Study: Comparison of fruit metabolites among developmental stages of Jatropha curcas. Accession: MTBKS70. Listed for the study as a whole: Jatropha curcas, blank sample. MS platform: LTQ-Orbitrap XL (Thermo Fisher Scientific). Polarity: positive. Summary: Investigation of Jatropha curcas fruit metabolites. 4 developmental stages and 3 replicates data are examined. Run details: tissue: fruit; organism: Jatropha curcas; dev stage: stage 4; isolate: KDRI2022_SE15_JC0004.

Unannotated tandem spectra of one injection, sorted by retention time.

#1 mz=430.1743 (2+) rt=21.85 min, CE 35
162.034 4%
182.102 5%
249.032 19%
269.030 6%
286.187 5%
293.094 5%
339.593 6%
340.282 4%
373.148 11%
386.506 4%
398.143 6%
398.907 4%
407.386 100%
408.231 9%
412.194 18%
413.218 4%
416.376 32%
421.348 69%
422.335 6%
487.188 6%
565.099 8%
591.092 4%
712.232 6%
713.265 4%
740.248 4%
772.147 42%
773.198 20%
774.171 7%

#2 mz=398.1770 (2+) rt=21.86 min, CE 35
186.171 5%
214.027 10%
232.105 19%
233.203 5%
242.081 10%
259.149 34%
260.146 6%
313.062 4%
345.239 6%
346.864 4%
369.854 22%
375.435 64%
376.307 4%
383.593 6%
384.327 100%
385.327 13%
536.047 20%
537.199 75%
538.195 21%
539.155 5%
563.177 9%
655.294 5%
682.215 61%
683.231 24%
684.317 6%
710.111 90%
711.207 43%
712.254 9%

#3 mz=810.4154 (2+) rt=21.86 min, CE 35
456.283 4%
666.070 17%
680.018 58%
680.836 7%
722.595 17%
728.060 4%
736.567 100%
737.412 12%
788.079 17%
793.169 5%
794.050 3%
801.742 42%
802.500 14%
994.424 5%
1065.395 12%
1066.487 6%
1164.514 23%
1165.450 13%
1221.459 10%
1222.455 5%

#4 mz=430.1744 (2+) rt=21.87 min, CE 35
182.110 5%
249.118 19%
266.144 4%
269.156 7%
286.242 4%
293.158 4%
339.629 5%
373.188 12%
386.942 5%
398.546 7%
407.415 100%
408.298 8%
412.193 17%
413.163 6%
416.117 22%
416.866 11%
421.323 58%
422.390 4%
487.075 5%
565.215 5%
566.191 5%
567.362 4%
574.201 4%
712.248 8%
740.108 5%
772.166 45%
773.226 21%
774.273 5%

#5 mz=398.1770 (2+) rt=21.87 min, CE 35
186.133 7%
214.101 12%
232.143 21%
233.154 4%
242.133 11%
259.101 34%
260.229 6%
345.190 5%
346.530 6%
369.680 20%
370.467 7%
375.166 51%
375.813 21%
383.677 8%
384.398 95%
385.346 7%
389.393 7%
536.078 23%
537.219 80%
538.189 25%
563.190 5%
655.238 6%
682.232 61%
683.217 24%
684.265 5%
710.199 100%
711.243 40%
712.160 9%

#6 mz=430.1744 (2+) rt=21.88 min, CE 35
182.071 5%
249.047 21%
269.098 7%
286.104 5%
293.161 5%
299.217 4%
339.845 7%
373.076 9%
386.491 5%
393.521 4%
407.404 100%
408.391 10%
412.184 20%
413.200 4%
416.134 19%
416.898 10%
421.310 72%
422.341 7%
487.275 4%
565.096 6%
566.055 4%
591.112 4%
678.178 4%
712.277 8%
740.256 4%
772.165 48%
773.229 20%
774.270 4%

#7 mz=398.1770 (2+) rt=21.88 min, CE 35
186.103 5%
214.209 9%
231.995 19%
233.207 4%
242.088 10%
259.107 31%
260.209 5%
345.122 4%
356.150 4%
369.839 23%
375.116 45%
375.904 24%
384.358 100%
385.310 10%
389.243 7%
536.055 19%
537.166 72%
538.207 22%
563.255 8%
614.206 4%
655.166 4%
682.193 53%
683.237 25%
684.263 5%
710.195 88%
711.172 36%
712.259 7%

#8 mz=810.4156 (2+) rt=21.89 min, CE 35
308.221 4%
439.148 4%
456.127 4%
665.940 17%
666.578 8%
680.037 88%
681.133 9%
722.538 23%
727.711 4%
736.334 100%
737.016 66%
787.769 15%
788.573 17%
792.716 4%
793.556 9%
801.806 58%
802.553 15%
994.320 7%
995.415 4%
1065.403 14%
1066.442 7%
1164.416 38%
1165.512 21%
1221.442 14%
1222.473 9%

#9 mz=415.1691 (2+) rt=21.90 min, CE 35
219.057 11%
239.106 4%
286.263 4%
293.152 4%
324.721 8%
343.145 9%
363.887 8%
386.912 91%
392.355 100%
393.265 10%
401.054 11%
401.881 5%
406.084 7%
430.153 11%
431.298 3%
487.117 4%
591.184 4%
648.098 4%
682.202 4%
710.111 5%

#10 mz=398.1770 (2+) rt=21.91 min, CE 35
186.222 5%
214.052 11%
231.955 19%
242.196 6%
259.124 29%
260.148 5%
313.359 4%
345.191 5%
346.533 6%
355.866 4%
369.819 31%
375.339 89%
376.265 4%
383.660 5%
384.395 100%
389.002 4%
536.081 14%
537.206 72%
538.221 19%
539.140 4%
563.128 6%
614.229 8%
655.241 4%
682.213 54%
683.185 19%
710.143 77%
711.213 34%
712.174 10%

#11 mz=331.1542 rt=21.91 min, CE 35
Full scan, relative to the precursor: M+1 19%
151.057 22%
189.102 11%
207.159 4%
281.222 3%
285.172 12%
287.145 48%
288.189 3%
313.124 100%
314.114 6%

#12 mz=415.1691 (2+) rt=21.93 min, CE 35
219.181 9%
239.061 4%
286.223 3%
324.760 6%
343.117 10%
363.656 7%
364.395 5%
386.861 87%
387.730 6%
392.335 100%
393.351 5%
401.178 10%
401.785 5%
406.069 6%
430.148 12%
487.142 4%
591.174 3%
648.125 5%
682.158 3%
710.161 4%

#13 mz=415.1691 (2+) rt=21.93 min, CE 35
219.025 11%
239.050 4%
286.114 4%
324.602 4%
325.276 4%
343.197 9%
363.959 10%
386.606 54%
387.328 34%
392.358 100%
393.296 10%
401.354 14%
406.248 13%
430.168 12%
431.200 4%
487.128 4%
565.151 3%
648.127 4%
710.091 4%

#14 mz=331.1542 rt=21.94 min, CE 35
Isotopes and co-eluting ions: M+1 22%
151.043 22%
189.134 11%
207.050 3%
281.183 4%
285.175 10%
287.123 45%
288.146 4%
313.100 100%
314.136 7%

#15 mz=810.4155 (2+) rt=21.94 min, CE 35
308.218 4%
456.314 4%
538.305 3%
666.067 21%
680.052 83%
681.064 20%
722.337 15%
723.044 10%
727.983 9%
736.328 100%
737.033 88%
737.980 9%
787.873 17%
788.528 12%
789.450 3%
793.130 10%
794.089 6%
801.755 20%
802.563 4%
994.346 8%
1065.432 13%
1066.491 8%
1164.441 29%
1165.394 20%
1166.478 8%
1221.515 11%
1222.489 9%
1223.482 3%

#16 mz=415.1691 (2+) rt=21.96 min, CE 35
182.179 3%
219.124 12%
239.184 5%
286.179 4%
324.962 8%
343.189 11%
363.747 10%
364.385 4%
386.877 100%
387.802 8%
392.202 74%
392.848 51%
401.366 14%
406.209 9%
430.203 12%
431.292 4%
487.102 4%
537.175 3%
565.049 3%
591.225 3%
648.203 5%
682.169 4%
710.123 6%
772.223 3%

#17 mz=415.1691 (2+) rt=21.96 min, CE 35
219.086 10%
239.192 3%
286.182 4%
324.742 7%
343.099 9%
363.917 10%
386.813 89%
387.830 11%
392.372 100%
393.391 11%
401.315 14%
406.081 10%
430.151 14%
487.107 4%
565.036 4%
648.104 4%
710.149 4%

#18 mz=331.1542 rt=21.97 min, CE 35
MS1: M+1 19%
151.065 23%
189.068 13%
207.161 4%
281.176 3%
285.129 11%
287.114 47%
288.158 4%
313.123 100%
314.117 8%

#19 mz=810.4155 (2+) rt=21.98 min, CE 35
308.210 5%
456.222 4%
538.267 3%
555.129 3%
665.856 15%
666.505 11%
680.075 89%
681.004 7%
722.383 16%
723.006 10%
727.689 5%
728.420 3%
736.372 100%
737.023 71%
788.081 29%
793.380 10%
801.426 11%
802.073 57%
994.566 8%
995.446 4%
1065.312 12%
1066.571 7%
1164.495 34%
1165.518 22%
1166.608 4%
1221.414 16%
1222.527 8%
1358.564 3%

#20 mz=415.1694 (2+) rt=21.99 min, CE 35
219.041 9%
239.117 4%
286.148 3%
324.699 5%
343.150 8%
363.833 9%
386.819 78%
387.711 5%
392.371 100%
393.313 5%
401.233 10%
402.043 4%
406.098 5%
430.177 10%
431.213 3%
487.205 4%
648.245 3%
710.156 3%

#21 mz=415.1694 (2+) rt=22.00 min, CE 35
182.097 3%
219.049 15%
239.125 6%
283.320 4%
286.209 4%
293.199 3%
324.656 7%
343.126 11%
363.888 13%
367.161 4%
386.658 73%
387.345 45%
392.264 100%
392.955 42%
397.273 5%
401.314 20%
406.444 16%
430.194 16%
431.204 4%
487.152 5%
565.270 3%
591.048 4%
648.160 6%
682.140 4%
710.160 5%
772.190 4%

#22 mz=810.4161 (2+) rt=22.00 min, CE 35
308.170 4%
456.197 3%
665.789 14%
666.611 12%
679.794 48%
680.524 49%
722.566 22%
723.421 4%
727.651 5%
736.294 87%
737.084 100%
788.124 24%
789.047 4%
793.170 11%
794.241 6%
801.518 10%
802.185 17%
994.332 6%
995.394 4%
1065.419 13%
1066.377 8%
1164.381 27%
1165.441 18%
1166.526 7%
1221.612 12%
1222.496 9%
1223.432 3%

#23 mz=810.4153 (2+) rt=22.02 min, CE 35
308.237 5%
456.298 4%
666.007 18%
666.940 5%
671.103 3%
679.851 54%
680.558 41%
722.365 11%
723.162 14%
727.559 5%
736.304 87%
737.029 100%
738.014 6%
788.064 25%
789.059 5%
792.721 4%
793.716 12%
801.702 20%
994.312 7%
995.283 3%
1065.394 13%
1066.381 7%
1164.456 31%
1165.496 19%
1166.526 6%
1221.514 14%
1222.516 10%

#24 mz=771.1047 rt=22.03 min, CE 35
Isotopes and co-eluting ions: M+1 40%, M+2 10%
233.095 33%
243.167 12%
261.089 90%
279.035 73%
304.992 100%
413.100 12%
430.876 63%
448.988 19%
582.944 9%
601.025 8%
618.929 9%

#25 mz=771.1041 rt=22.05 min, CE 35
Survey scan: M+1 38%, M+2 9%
233.103 28%
243.054 9%
261.034 67%
278.880 47%
304.953 100%
412.970 18%
430.186 12%
430.945 44%
449.107 11%
582.941 12%
600.949 6%
618.668 7%

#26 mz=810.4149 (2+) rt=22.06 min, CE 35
666.107 12%
666.926 4%
680.041 53%
681.034 11%
722.305 7%
722.920 10%
736.546 100%
737.486 19%
787.820 9%
788.547 9%
793.187 5%
793.882 3%
801.739 16%
802.545 4%
994.320 4%
1065.384 9%
1066.495 4%
1164.431 19%
1165.460 11%
1166.384 4%
1221.457 7%
1222.486 5%

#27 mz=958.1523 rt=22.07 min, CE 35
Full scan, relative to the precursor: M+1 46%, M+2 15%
279.196 4%
328.889 8%
358.322 8%
448.936 25%
455.049 18%
460.084 22%
466.904 10%
476.855 21%
496.815 6%
505.954 5%
604.374 18%
612.660 4%
769.734 24%
770.589 100%
771.212 45%
782.622 10%
792.442 16%
813.688 11%
826.273 21%
939.827 42%

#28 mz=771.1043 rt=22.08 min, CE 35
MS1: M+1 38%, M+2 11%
233.174 23%
243.069 10%
261.001 71%
278.874 46%
304.928 100%
413.039 17%
430.273 10%
430.943 48%
449.058 11%
583.046 7%
600.912 8%
618.894 12%

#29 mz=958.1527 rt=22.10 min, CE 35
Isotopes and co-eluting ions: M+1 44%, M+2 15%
304.863 4%
338.039 5%
359.379 5%
369.226 7%
388.256 13%
456.181 4%
476.533 14%
477.826 4%
563.321 12%
750.011 4%
770.668 100%
771.381 7%
795.755 9%
913.954 4%
929.733 13%
940.132 19%

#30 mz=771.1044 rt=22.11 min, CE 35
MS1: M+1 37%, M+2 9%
233.129 22%
243.131 11%
261.044 65%
278.335 9%
278.995 38%
304.930 100%
413.137 16%
430.905 49%
449.161 11%
583.041 9%
601.113 4%
618.908 9%
